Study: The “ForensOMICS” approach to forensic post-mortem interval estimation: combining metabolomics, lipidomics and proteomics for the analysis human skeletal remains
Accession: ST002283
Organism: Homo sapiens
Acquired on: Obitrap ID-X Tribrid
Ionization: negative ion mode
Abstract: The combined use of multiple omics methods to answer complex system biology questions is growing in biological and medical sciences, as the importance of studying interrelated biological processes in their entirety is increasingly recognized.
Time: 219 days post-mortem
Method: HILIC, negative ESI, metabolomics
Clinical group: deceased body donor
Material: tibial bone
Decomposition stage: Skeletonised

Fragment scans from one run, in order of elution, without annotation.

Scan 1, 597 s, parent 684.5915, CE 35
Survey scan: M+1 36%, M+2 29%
**over 50%** 506.3202
**20 to 50%** 505.3176 638.4163
**5 to 20%** 89.9978 95.8648 112.9849 127.8797 197.8540 264.8171 311.3597 336.6953 422.0390 638.6059

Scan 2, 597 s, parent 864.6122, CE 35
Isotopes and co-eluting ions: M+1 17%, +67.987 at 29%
**over 50%** 112.9849
**5 to 20%** 136.9254 140.1598 147.1283 161.0828 167.8166 180.9715 216.0148 289.8409 305.9213 682.6270 738.9393

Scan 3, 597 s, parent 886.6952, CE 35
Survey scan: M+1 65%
**over 50%** 840.6897
**5 to 20%** 100.9331 123.0817 137.0252 158.9747 278.9333 309.9474 351.3621 429.8783 638.8165 660.6285
**up to 5%** 101.0240 176.8326

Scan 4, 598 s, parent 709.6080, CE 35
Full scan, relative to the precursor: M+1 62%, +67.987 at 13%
**over 50%** 112.9855 140.0966 200.1130 214.9776 216.0718 217.1528 221.0665 484.8676 491.4505 560.7492 601.5539 663.6182

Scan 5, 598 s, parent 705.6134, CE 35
**over 50%** 142.1448 250.1895 252.9539 265.8927 271.3319 304.2366 441.0409 517.8251 642.3398

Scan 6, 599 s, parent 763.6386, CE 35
**over 50%** 627.5178 717.5678
**5 to 20%** 701.5369 727.6617
**up to 5%** 609.5061 699.5577

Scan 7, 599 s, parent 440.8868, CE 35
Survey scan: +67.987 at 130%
**over 50%** 174.9551 304.9122
**20 to 50%** 146.9603
**5 to 20%** 111.1353 122.8317 249.0166 337.8239 340.4002

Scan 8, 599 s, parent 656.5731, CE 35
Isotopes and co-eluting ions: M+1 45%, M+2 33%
**over 50%** 84.0684 154.0806 188.1728 195.1478 273.2293 312.7837 419.7454 627.9499 656.5786

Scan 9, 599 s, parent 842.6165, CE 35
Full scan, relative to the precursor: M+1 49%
**over 50%** 796.5588
**20 to 50%** 706.4972 778.5457
**5 to 20%** 100.9328 115.9198 133.9338 155.9682 158.9745 181.2186 191.9124 231.1574 400.0833 407.1047 493.4291

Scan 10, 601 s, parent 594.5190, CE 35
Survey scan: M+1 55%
**over 50%** 185.7843 219.8751 283.3432 381.3648 588.1945

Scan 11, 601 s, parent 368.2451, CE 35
**over 50%** 224.0756 324.0922
**20 to 50%** 96.0452 129.9407 131.9109 149.8220 159.1487 206.7879 206.8681 296.0960 312.1643

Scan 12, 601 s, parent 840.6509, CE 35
**over 50%** 794.5575
**20 to 50%** 776.5479
**5 to 20%** 112.9848 537.9545 687.4852
**up to 5%** 89.0675 93.9665 288.1718 712.1123
